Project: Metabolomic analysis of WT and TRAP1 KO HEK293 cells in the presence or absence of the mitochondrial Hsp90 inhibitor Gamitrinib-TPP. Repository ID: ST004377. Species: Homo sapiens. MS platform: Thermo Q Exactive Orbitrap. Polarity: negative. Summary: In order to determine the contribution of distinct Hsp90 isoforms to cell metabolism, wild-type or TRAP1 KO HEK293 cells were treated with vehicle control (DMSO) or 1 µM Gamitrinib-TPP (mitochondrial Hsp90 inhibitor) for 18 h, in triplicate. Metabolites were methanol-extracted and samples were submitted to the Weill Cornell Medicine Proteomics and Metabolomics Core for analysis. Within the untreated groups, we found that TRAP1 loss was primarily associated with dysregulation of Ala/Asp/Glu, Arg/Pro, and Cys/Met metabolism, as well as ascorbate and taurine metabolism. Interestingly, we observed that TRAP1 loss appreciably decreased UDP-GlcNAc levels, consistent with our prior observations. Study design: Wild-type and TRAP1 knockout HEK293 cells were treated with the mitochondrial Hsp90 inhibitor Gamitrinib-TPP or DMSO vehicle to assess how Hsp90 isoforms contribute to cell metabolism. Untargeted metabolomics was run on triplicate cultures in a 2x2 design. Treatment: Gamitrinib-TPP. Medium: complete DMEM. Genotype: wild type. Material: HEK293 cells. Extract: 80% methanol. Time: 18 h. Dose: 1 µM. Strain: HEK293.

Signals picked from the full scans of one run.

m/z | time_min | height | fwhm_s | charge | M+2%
89.043 | 21.23 | 4.2e4 | 16 | - | -
122.036 | 21.23 | 4.1e4 | 5 | - | -
100.986 | 21.23 | 3.7e4 | 10 | - | -
155.046 | 21.23 | 3.5e4 | 12 | - | -
91.030 | 21.23 | 2.9e4 | 5 | - | -
152.047 | 21.23 | 2.8e4 | 11 | - | -
78.959 | 21.23 | 2.5e4 | 11 | - | -
128.036 | 21.26 | 1.1e5 | 12 | - | -
178.973 | 21.26 | 5.7e4 | 16 | - | -
137.036 | 21.26 | 5.5e4 | 10 | - | -
194.947 | 21.26 | 3.8e4 | 14 | - | -
148.052 | 21.26 | 3.5e4 | 10 | - | -
139.052 | 21.26 | 2.9e4 | 12 | - | -
164.047 | 21.26 | 2.7e4 | 10 | - | -
126.965 | 21.26 | 2.7e4 | 16 | - | -
138.031 | 21.26 | 2.6e4 | 12 | - | -
385.976 | 21.26 | 2.3e4 | 14 | - | -
78.959 | 21.28 | 2.3e4 | 7 | - | -
194.906 | 21.30 | 2.7e5 | 16 | - | -
174.947 | 21.30 | 1.1e5 | 14 | - | -
232.925 | 21.30 | 9.2e4 | 12 | - | -
272.884 | 21.30 | 6.8e4 | 12 | - | -
173.958 | 21.30 | 4.6e4 | 12 | 1 | -
252.925 | 21.30 | 4.5e4 | 15 | - | -
195.906 | 21.30 | 4.3e4 | 15 | 1 | -
217.003 | 21.30 | 3.8e4 | 16 | - | -
154.948 | 21.30 | 3.5e4 | 10 | - | -
235.954 | 21.30 | 3.1e4 | 18 | - | -
254.961 | 21.30 | 2.9e4 | 15 | - | -
370.869 | 21.30 | 2.6e4 | 10 | 1 | -
176.936 | 21.30 | 2.5e4 | 14 | - | -
283.265 | 21.32 | 2.1e5 | 7 | 1 | -
255.233 | 21.32 | 2.0e5 | 11 | 1 | -
91.030 | 21.44 | 3.2e5 | 4 | - | -
100.999 | 21.44 | 2.8e5 | 5 | - | -
136.052 | 21.44 | 2.6e5 | 4 | - | -
74.025 | 21.44 | 2.5e5 | 4 | - | -
82.030 | 21.44 | 2.3e5 | 4 | - | -
89.025 | 21.44 | 2.3e5 | 5 | - | -
89.043 | 21.44 | 2.2e5 | 18 | - | -
128.035 | 21.44 | 2.2e5 | 6 | - | -
90.020 | 21.44 | 2.0e5 | 8 | - | -
94.005 | 21.44 | 1.9e5 | 5 | - | -
118.015 | 21.44 | 1.7e5 | 4 | - | -
115.015 | 21.44 | 1.5e5 | 4 | - | -
140.047 | 21.44 | 1.4e5 | 5 | - | -
110.025 | 21.44 | 1.2e5 | 4 | - | -
112.041 | 21.44 | 9.1e4 | 4 | - | -
87.020 | 21.44 | 9.1e4 | 8 | - | -
72.009 | 21.44 | 8.6e4 | 8 | - | -
101.024 | 21.44 | 8.0e4 | 8 | - | -
91.004 | 21.44 | 7.1e4 | 4 | - | -
100.040 | 21.44 | 6.8e4 | 8 | - | -
100.988 | 21.44 | 4.5e4 | 5 | - | -
143.010 | 21.44 | 3.4e4 | 8 | - | -
92.012 | 21.50 | 6.3e4 | 6 | - | -
145.052 | 21.52 | 5.4e4 | 8 | - | -
121.052 | 21.56 | 3.7e4 | 10 | - | -
128.035 | 21.59 | 3.0e5 | 8 | - | -
74.025 | 21.59 | 2.8e5 | 8 | - | -
80.002 | 21.59 | 2.6e5 | 8 | - | -
97.004 | 21.59 | 2.6e5 | 8 | - | -
112.004 | 21.59 | 2.5e5 | 8 | - | -
89.024 | 21.59 | 2.5e5 | 8 | 1 | -
119.035 | 21.59 | 2.4e5 | 8 | - | -
82.030 | 21.59 | 2.3e5 | 8 | - | -
94.981 | 21.59 | 2.3e5 | 9 | - | -
110.036 | 21.59 | 2.2e5 | 10 | - | -
94.005 | 21.59 | 2.1e5 | 8 | - | -
131.036 | 21.59 | 1.7e5 | 10 | - | -
90.020 | 21.59 | 1.7e5 | 9 | - | -
115.015 | 21.59 | 1.6e5 | 6 | - | -
82.017 | 21.59 | 1.5e5 | 8 | - | -
109.004 | 21.59 | 1.5e5 | 8 | - | -
118.015 | 21.59 | 1.4e5 | 8 | - | -
121.041 | 21.59 | 1.2e5 | 9 | - | -
87.020 | 21.59 | 1.1e5 | 8 | - | -
101.036 | 21.59 | 1.1e5 | 6 | - | -
107.036 | 21.59 | 9.2e4 | 8 | - | -
72.009 | 21.59 | 9.0e4 | 8 | - | -
100.040 | 21.59 | 8.3e4 | 11 | - | -
120.057 | 21.59 | 7.6e4 | 11 | - | -
79.030 | 21.59 | 7.5e4 | 9 | - | -
103.999 | 21.59 | 7.4e4 | 11 | - | -
121.028 | 21.59 | 7.1e4 | 13 | - | -
244.982 | 21.59 | 6.9e4 | 9 | - | -
117.031 | 21.59 | 6.7e4 | 6 | - | -
96.033 | 21.59 | 6.7e4 | 14 | - | -
112.015 | 21.59 | 6.4e4 | 6 | - | -
82.041 | 21.59 | 5.8e4 | 10 | - | -
94.041 | 21.59 | 4.7e4 | 8 | - | -
94.030 | 21.59 | 4.6e4 | 11 | - | -
105.019 | 21.59 | 4.3e4 | 5 | - | -
79.018 | 21.59 | 4.3e4 | 8 | - | -
105.046 | 21.59 | 4.2e4 | 13 | - | -
80.025 | 21.59 | 3.5e4 | 18 | - | -
104.035 | 21.59 | 3.4e4 | 10 | - | -
78.959 | 21.59 | 3.0e4 | 14 | - | -
124.004 | 21.59 | 2.7e4 | 8 | - | -
105.033 | 21.59 | 2.6e4 | 13 | - | -
137.055 | 21.59 | 2.4e4 | 10 | - | -
89.996 | 21.61 | 1.1e5 | 11 | - | -
150.067 | 21.61 | 1.1e5 | 9 | - | -
145.052 | 21.65 | 1.1e5 | 9 | - | -
160.052 | 21.65 | 6.0e4 | 6 | - | -
157.052 | 21.65 | 4.3e4 | 6 | - | -
145.016 | 21.65 | 3.0e4 | 9 | - | -
78.919 | 21.67 | 3.2e5 | 5 | - | -
92.012 | 21.67 | 2.1e5 | 6 | - | -
218.941 | 21.67 | 1.8e5 | 5 | - | -
220.938 | 21.67 | 1.3e5 | 5 | - | -
116.997 | 21.67 | 1.2e5 | 5 | - | -
99.045 | 21.67 | 7.8e4 | 6 | - | -
114.044 | 21.67 | 6.5e4 | 4 | - | -
179.989 | 21.67 | 6.3e4 | 6 | - | -
123.961 | 21.67 | 4.8e4 | 4 | - | -
401.979 | 21.67 | 4.5e4 | 5 | - | -
